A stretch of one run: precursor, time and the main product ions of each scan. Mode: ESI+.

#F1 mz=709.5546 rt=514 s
[184.0736,8906];[349.2236,1246];[349.2708,1423];[350.2677,1874];[351.2511,4329];[353.2648,8184];[354.2705,3843];[355.2760,1174];[379.2832,10000];[380.2860,2942]

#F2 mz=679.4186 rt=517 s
[140.0719,742];[184.0735,3289];[185.0699,965];[268.1221,753];[307.1879,774];[337.2454,732];[440.7738,764];[477.2649,764];[534.3499,721];[679.4193,10000]

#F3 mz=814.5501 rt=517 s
[161.1357,800];[184.0738,10000];[185.0781,876];[264.2665,1318];[283.2805,970];[341.3048,1271];[628.5372,772];[629.5539,866];[630.5545,857];[812.5179,979]

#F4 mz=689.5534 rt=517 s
[124.9977,1235];[171.8166,933];[178.1243,1091];[184.0732,10000];[185.0775,775];[335.2487,854];[357.2309,841];[375.2075,775];[419.3070,1104];[598.3680,801]

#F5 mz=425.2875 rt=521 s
[125.0240,326];[167.1073,291];[172.1400,410];[184.0735,459];[202.0916,390];[211.9409,350];[315.1230,306];[324.3251,884];[407.8712,356];[425.2874,10000]

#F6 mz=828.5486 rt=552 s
[146.9800,992];[184.0734,10000];[185.0768,1461];[623.5070,955];[645.4796,1115];[647.4943,1068];[769.4791,1414];[770.4939,1152];[773.5082,1105];[828.5442,1826]

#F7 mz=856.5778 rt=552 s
[184.0736,10000];[185.0777,2585];[207.9995,3623];[283.9994,1849];[599.5033,2095];[652.5435,1981];[673.5195,3396];[674.5149,2151];[797.5001,3452];[856.5820,3359]

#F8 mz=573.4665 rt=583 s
[111.1180,1293];[144.1216,1337];[161.0982,1616];[173.1301,1552];[184.0683,1337];[204.1514,1337];[293.0940,1616];[529.5050,1531];[531.4004,1444];[571.4184,10000]

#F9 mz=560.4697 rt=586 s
[123.1133,3825];[153.0961,3774];[166.1017,3629];[207.1412,3825];[235.1205,3629];[236.1285,10000];[237.1281,4903];[446.2563,8970];[448.2696,9857];[558.3732,8435]

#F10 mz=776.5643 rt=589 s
[146.9823,1036];[184.0751,10000];[185.0798,1309];[385.2701,3523];[386.2774,1908];[597.4860,1691];[637.5209,1167];[638.5172,1232];[719.4510,1254];[721.4772,3381]

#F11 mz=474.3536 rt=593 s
[153.0527,2013];[176.1952,1300];[250.1023,1719];[284.2512,1321];[321.1744,1362];[362.2297,3816];[363.2388,1447];[431.3587,1383];[471.3872,1447];[474.3522,10000]

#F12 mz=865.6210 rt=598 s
[92.1147,1864];[110.0267,1387];[134.0887,1364];[134.1094,1455];[184.0738,10000];[214.1517,1387];[478.8297,1682];[725.5588,1704];[807.5781,1477];[865.6203,5547]

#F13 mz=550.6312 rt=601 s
[134.1097,1904];[151.1521,1451];[173.1328,1542];[197.1338,1473];[198.1199,1927];[226.1301,1632];[279.2344,1882];[337.2536,2086];[548.4061,1746];[550.6286,10000]

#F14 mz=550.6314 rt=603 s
[97.0991,1242];[123.0387,1532];[191.1035,1324];[213.2169,1366];[225.1232,2361];[255.1221,1242];[261.1325,1305];[358.3190,1615];[512.2985,1324];[550.6325,10000]

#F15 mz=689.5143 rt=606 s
[115.0900,1177];[184.0716,2264];[215.1420,1160];[292.2265,1160];[339.2872,1196];[365.3318,1105];[516.5935,1250];[549.4915,1322];[551.4872,1177];[689.5145,10000]

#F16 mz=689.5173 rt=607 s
[86.1090,1064];[95.0877,1033];[140.0882,1277];[177.1121,1140];[187.1143,1033];[213.1809,1155];[228.0836,1140];[632.4542,1033];[686.4319,1975];[689.5165,10000]

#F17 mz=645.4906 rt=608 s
[95.0838,1201];[174.1301,1183];[177.1120,1039];[200.1938,1129];[265.2848,1022];[342.1396,1093];[361.3222,1183];[550.2916,1093];[586.3882,1022];[645.4875,10000]

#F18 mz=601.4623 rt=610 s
[58.9066,1067];[137.0627,778];[213.1259,724];[255.2670,870];[276.1463,790];[284.3220,790];[293.1716,778];[327.1697,790];[557.4592,856];[601.4659,10000]

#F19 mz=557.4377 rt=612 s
[122.1049,599];[140.0693,574];[141.0521,499];[176.1188,591];[240.1205,491];[293.1782,482];[375.3225,674];[377.2080,499];[415.3026,499];[557.4384,10000]

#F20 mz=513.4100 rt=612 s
[109.0965,482];[201.0948,461];[232.1362,439];[283.2626,972];[285.2711,461];[311.2949,562];[345.2351,461];[348.8345,468];[511.3943,475];[513.4109,10000]

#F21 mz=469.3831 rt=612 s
[119.0513,978];[128.0851,817];[197.0869,624];[200.2332,570];[210.0723,753];[283.2234,634];[341.2063,591];[452.2669,602];[466.5338,1075];[469.3847,10000]

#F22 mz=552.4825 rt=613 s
[107.0651,1458];[146.8400,1198];[165.0014,1537];[192.0737,1257];[264.2711,2216];[444.4199,1417];[507.4212,1177];[508.3978,1298];[535.4597,1577];[550.6292,10000]

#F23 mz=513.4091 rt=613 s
[81.0678,264];[115.0211,260];[215.1261,365];[256.2628,260];[257.2578,317];[284.2570,273];[328.3882,273];[465.5279,238];[483.5057,356];[513.4093,10000]

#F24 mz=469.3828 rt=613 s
[78.9132,436];[85.0659,535];[95.0854,436];[111.1214,528];[142.0519,450];[151.0850,443];[178.9999,464];[263.2480,422];[466.5366,549];[469.3824,10000]

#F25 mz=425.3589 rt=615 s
[137.1322,839];[147.1144,953];[162.9267,896];[183.1113,953];[199.0392,967];[207.1091,1096];[213.1108,1024];[242.7238,868];[250.2196,911];[425.3578,10000]

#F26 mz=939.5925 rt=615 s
[267.1168,889];[472.2327,1239];[527.2968,1064];[528.3038,1840];[529.2966,1177];[582.2563,839];[620.3055,889];[638.3009,814];[675.3658,789];[939.5911,10000]

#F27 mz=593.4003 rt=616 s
[211.0611,1404];[254.2826,2145];[282.3136,1783];[477.3326,1479];[479.2584,1841];[481.2726,2183];[533.3758,1650];[561.6846,1499];[591.3854,2903];[593.3968,10000]

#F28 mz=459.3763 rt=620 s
[109.1046,1555];[111.1195,1862];[215.0652,1722];[237.1078,1833];[297.2452,1862];[329.3187,1666];[375.3717,1555];[445.2365,1583];[457.3461,5083];[459.3770,10000]

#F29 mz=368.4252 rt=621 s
[121.1073,1582];[133.0924,1350];[183.1875,1519];[190.1717,1371];[198.1204,1266];[256.1500,1350];[271.1586,1287];[320.2343,1329];[324.3252,4282];[368.4221,10000]

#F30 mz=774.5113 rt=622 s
[184.0727,10000];[185.0762,901];[343.3112,537];[352.1722,597];[385.2740,842];[629.5427,657];[630.5301,549];[772.4919,615];[772.5592,585];[774.5096,2974]

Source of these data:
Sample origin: Mus musculus
Acquired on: maXis
Extract: ethanol-water (9:1)
Health: healthy
Genotype: specific pathogen free
Method: extraction ethanol-water (9:1); C18 positive ESI
Sex: female
Title: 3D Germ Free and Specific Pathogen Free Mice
